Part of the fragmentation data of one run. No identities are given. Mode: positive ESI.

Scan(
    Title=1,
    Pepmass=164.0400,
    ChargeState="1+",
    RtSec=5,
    peak_list=[
    (84.960, 86.6),
    (98.987, 13.7),
    (102.970, 25.0),
    (105.033, 12.1),
    (116.966, 18.3),
    (116.997, 25.5),
    (135.008, 45.5),
    (139.982, 33.8),
    (141.025, 100.0),
    (164.041, 34.2)
]
)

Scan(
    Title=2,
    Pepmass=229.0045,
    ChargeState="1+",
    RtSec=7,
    peak_list=[
    (141.959, 6.1),
    (142.943, 5.3),
    (157.992, 5.4),
    (158.988, 100.0),
    (159.988, 4.5),
    (168.973, 6.1),
    (182.999, 8.1),
    (184.965, 5.7),
    (186.983, 19.4),
    (201.010, 57.3)
]
)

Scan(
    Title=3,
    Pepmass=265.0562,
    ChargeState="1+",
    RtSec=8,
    peak_list=[
    (84.960, 15.9),
    (98.986, 4.6),
    (116.997, 6.7),
    (130.050, 4.8),
    (135.008, 6.4),
    (144.992, 31.9),
    (163.003, 100.0),
    (177.967, 7.7),
    (181.013, 11.4),
    (205.024, 14.7)
]
)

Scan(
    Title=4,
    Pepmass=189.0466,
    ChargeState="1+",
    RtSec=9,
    peak_list=[
    (88.952, 5.4),
    (119.030, 29.3),
    (137.041, 20.2),
    (147.025, 100.0),
    (147.977, 6.1),
    (148.026, 5.8),
    (161.052, 18.0),
    (165.036, 25.6),
    (166.987, 4.9),
    (179.062, 5.6)
]
)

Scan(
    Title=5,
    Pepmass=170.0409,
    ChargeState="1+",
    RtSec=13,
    peak_list=[
    (101.019, 6.9),
    (119.030, 62.1),
    (120.031, 3.2),
    (128.019, 6.7),
    (129.014, 6.8),
    (137.041, 34.6),
    (146.030, 3.4),
    (147.025, 100.0),
    (148.026, 6.1),
    (165.035, 25.9)
]
)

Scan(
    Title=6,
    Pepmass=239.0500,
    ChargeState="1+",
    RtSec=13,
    peak_list=[
    (119.030, 20.1),
    (137.041, 11.8),
    (155.007, 17.6),
    (161.052, 100.0),
    (179.018, 55.7),
    (179.062, 56.0),
    (192.984, 17.4),
    (197.029, 69.5),
    (198.986, 16.6),
    (216.997, 19.4)
]
)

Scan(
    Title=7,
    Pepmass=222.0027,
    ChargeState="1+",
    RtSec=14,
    peak_list=[
    (155.991, 2.9),
    (164.920, 100.0),
    (164.930, 95.6),
    (179.992, 2.2),
    (198.997, 34.0),
    (217.007, 14.7)
]
)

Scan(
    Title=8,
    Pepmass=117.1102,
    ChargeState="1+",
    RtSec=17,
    peak_list=[
    (58.066, 98.7),
    (59.073, 64.5),
    (60.077, 3.9),
    (84.081, 12.1),
    (117.110, 100.0)
]
)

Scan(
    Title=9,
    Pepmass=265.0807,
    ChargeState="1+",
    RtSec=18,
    peak_list=[
    (80.948, 3.6),
    (81.045, 3.7),
    (122.071, 100.0),
    (123.075, 2.1),
    (136.048, 6.8),
    (144.048, 25.5),
    (152.022, 40.4)
]
)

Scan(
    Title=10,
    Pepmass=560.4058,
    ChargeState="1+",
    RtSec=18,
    peak_list=[
    (136.048, 94.4),
    (154.969, 13.1),
    (164.931, 100.0),
    (166.084, 11.3),
    (180.904, 40.3),
    (212.973, 12.1),
    (214.056, 29.9),
    (236.998, 25.1),
    (280.961, 14.4),
    (289.040, 10.6)
]
)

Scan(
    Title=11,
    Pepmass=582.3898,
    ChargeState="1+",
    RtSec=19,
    peak_list=[
    (114.066, 29.7),
    (136.048, 39.2),
    (142.948, 25.2),
    (154.969, 95.5),
    (164.920, 30.1),
    (164.931, 52.1),
    (236.998, 42.4),
    (258.980, 100.0),
    (273.083, 33.9),
    (356.955, 37.2)
]
)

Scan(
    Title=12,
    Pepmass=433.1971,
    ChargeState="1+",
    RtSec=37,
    peak_list=[
    (114.066, 2.7),
    (120.081, 100.0),
    (121.084, 3.6),
    (184.052, 24.3),
    (186.106, 5.8),
    (231.068, 2.4),
    (239.154, 11.2),
    (257.165, 3.6),
    (360.084, 2.8),
    (433.197, 12.9)
]
)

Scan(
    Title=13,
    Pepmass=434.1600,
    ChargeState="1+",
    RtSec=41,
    peak_list=[
    (114.066, 2.6),
    (120.081, 16.2),
    (184.052, 100.0),
    (185.056, 3.7),
    (202.063, 2.8),
    (240.024, 8.3),
    (258.125, 4.7),
    (360.084, 13.4),
    (378.095, 5.7),
    (434.156, 12.8)
]
)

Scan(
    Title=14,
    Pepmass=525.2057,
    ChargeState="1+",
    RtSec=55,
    peak_list=[
    (100.112, 4.3),
    (144.081, 2.4),
    (146.060, 18.6),
    (148.060, 2.7),
    (159.092, 2.4),
    (181.072, 5.3),
    (188.071, 100.0),
    (189.074, 4.9),
    (205.097, 33.3),
    (276.136, 3.4)
]
)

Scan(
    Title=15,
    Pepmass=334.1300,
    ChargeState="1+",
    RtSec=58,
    peak_list=[
    (72.081, 4.9),
    (86.097, 11.4),
    (175.087, 11.4),
    (177.018, 5.8),
    (180.102, 100.0),
    (181.106, 5.0),
    (221.092, 14.9),
    (260.059, 25.4),
    (278.069, 6.2),
    (334.134, 6.2)
]
)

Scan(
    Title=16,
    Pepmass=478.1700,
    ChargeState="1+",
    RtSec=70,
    peak_list=[
    (85.029, 2.8),
    (134.060, 27.8),
    (149.060, 3.4),
    (228.069, 100.0),
    (229.072, 5.7),
    (246.079, 34.1),
    (285.123, 3.4),
    (302.141, 17.1),
    (422.112, 3.0),
    (478.175, 5.0)
]
)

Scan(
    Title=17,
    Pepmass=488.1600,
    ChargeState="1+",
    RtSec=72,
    peak_list=[
    (114.066, 5.1),
    (120.044, 4.5),
    (144.081, 24.4),
    (145.028, 2.8),
    (161.107, 4.4),
    (177.055, 21.9),
    (180.088, 100.0),
    (181.091, 3.8),
    (356.117, 5.4)
]
)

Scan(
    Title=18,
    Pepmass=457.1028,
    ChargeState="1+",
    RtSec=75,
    peak_list=[
    (192.033, 25.8),
    (210.044, 100.0),
    (228.054, 18.6),
    (236.023, 56.7),
    (254.033, 96.2),
    (272.044, 5.6),
    (327.101, 25.6),
    (353.080, 6.2),
    (397.071, 58.3),
    (415.081, 26.2)
]
)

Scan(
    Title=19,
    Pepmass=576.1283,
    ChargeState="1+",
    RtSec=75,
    peak_list=[
    (192.033, 26.5),
    (210.044, 96.1),
    (228.054, 21.4),
    (236.023, 53.1),
    (254.033, 100.0),
    (327.101, 31.9),
    (353.081, 8.3),
    (397.071, 75.9),
    (398.074, 5.6),
    (415.081, 32.2)
]
)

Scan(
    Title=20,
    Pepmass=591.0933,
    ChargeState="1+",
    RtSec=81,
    peak_list=[
    (105.033, 12.2),
    (118.065, 28.7),
    (282.045, 12.4),
    (286.040, 11.9),
    (310.039, 38.3),
    (325.063, 35.8),
    (327.042, 11.9),
    (328.050, 100.0),
    (340.051, 39.4),
    (341.057, 13.0)
]
)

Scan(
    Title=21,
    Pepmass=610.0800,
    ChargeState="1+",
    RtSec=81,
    peak_list=[
    (70.065, 12.0),
    (192.034, 15.0),
    (210.043, 52.9),
    (228.055, 11.4),
    (236.023, 56.1),
    (254.033, 92.0),
    (327.102, 18.0),
    (351.066, 14.0),
    (397.070, 100.0),
    (415.080, 48.5)
]
)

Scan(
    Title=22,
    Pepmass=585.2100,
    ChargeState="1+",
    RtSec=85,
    peak_list=[
    (130.050, 6.4),
    (210.044, 23.4),
    (236.024, 16.4),
    (245.105, 14.2),
    (254.032, 32.9),
    (287.099, 12.2),
    (397.073, 6.0),
    (406.154, 100.0),
    (407.159, 4.4),
    (415.081, 4.9)
]
)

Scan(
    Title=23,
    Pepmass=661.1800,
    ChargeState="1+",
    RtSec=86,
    peak_list=[
    (116.002, 7.7),
    (160.028, 7.4),
    (192.033, 7.3),
    (206.049, 15.9),
    (259.075, 100.0),
    (260.059, 10.3),
    (277.085, 66.9),
    (321.076, 9.0),
    (438.134, 11.0),
    (482.124, 32.6)
]
)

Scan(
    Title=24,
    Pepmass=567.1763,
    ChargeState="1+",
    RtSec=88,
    peak_list=[
    (116.002, 7.3),
    (160.028, 12.5),
    (192.033, 9.2),
    (206.049, 13.4),
    (259.075, 100.0),
    (260.056, 7.2),
    (277.086, 81.4),
    (303.070, 18.3),
    (344.128, 18.4),
    (567.177, 6.9)
]
)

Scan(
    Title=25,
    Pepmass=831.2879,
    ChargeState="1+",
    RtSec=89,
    peak_list=[
    (142.018, 5.1),
    (160.028, 10.4),
    (192.033, 8.7),
    (206.049, 10.2),
    (259.075, 100.0),
    (260.083, 4.9),
    (277.086, 84.1),
    (278.092, 4.9),
    (344.128, 19.2),
    (567.176, 22.5)
]
)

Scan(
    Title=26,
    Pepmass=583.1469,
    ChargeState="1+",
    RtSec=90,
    peak_list=[
    (157.990, 12.2),
    (208.006, 12.3),
    (232.042, 14.5),
    (234.021, 100.0),
    (274.040, 43.9),
    (275.047, 57.4),
    (293.058, 74.3),
    (307.037, 49.1),
    (319.037, 27.2),
    (361.084, 12.2)
]
)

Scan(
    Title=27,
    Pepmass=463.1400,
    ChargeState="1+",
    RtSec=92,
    peak_list=[
    (131.049, 20.3),
    (180.021, 23.7),
    (206.049, 25.5),
    (212.047, 18.4),
    (230.058, 26.5),
    (259.075, 100.0),
    (277.085, 65.3),
    (286.120, 16.7),
    (321.076, 13.8),
    (463.139, 18.8)
]
)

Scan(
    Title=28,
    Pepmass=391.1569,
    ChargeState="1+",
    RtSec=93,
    peak_list=[
    (57.070, 2.5),
    (71.086, 3.1),
    (137.060, 2.5),
    (149.023, 24.9),
    (167.034, 2.9),
    (215.126, 100.0),
    (216.129, 4.4),
    (292.107, 6.5),
    (294.104, 2.9),
    (391.157, 21.8)
]
)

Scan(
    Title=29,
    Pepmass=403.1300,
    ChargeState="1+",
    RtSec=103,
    peak_list=[
    (61.040, 100.0),
    (114.066, 9.1),
    (121.065, 8.7),
    (133.101, 4.1),
    (141.018, 5.1),
    (149.060, 54.3),
    (167.070, 16.2),
    (209.081, 15.4),
    (210.083, 3.9),
    (227.124, 13.0)
]
)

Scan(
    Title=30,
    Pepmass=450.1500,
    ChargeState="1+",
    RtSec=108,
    peak_list=[
    (85.029, 4.8),
    (184.053, 13.4),
    (200.047, 100.0),
    (201.051, 4.6),
    (218.058, 5.5),
    (256.088, 10.2),
    (274.120, 13.9),
    (376.081, 7.9),
    (432.128, 7.5),
    (450.155, 12.4)
]
)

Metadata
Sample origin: Homo sapiens
Acquired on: Q Exactive
Preparation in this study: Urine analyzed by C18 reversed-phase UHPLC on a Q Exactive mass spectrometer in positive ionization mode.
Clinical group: healthy
Material: urine
Method: C18 RP-UHPLC positive mode, Q Exactive
Title: SEED Grants - - Urine
Accession: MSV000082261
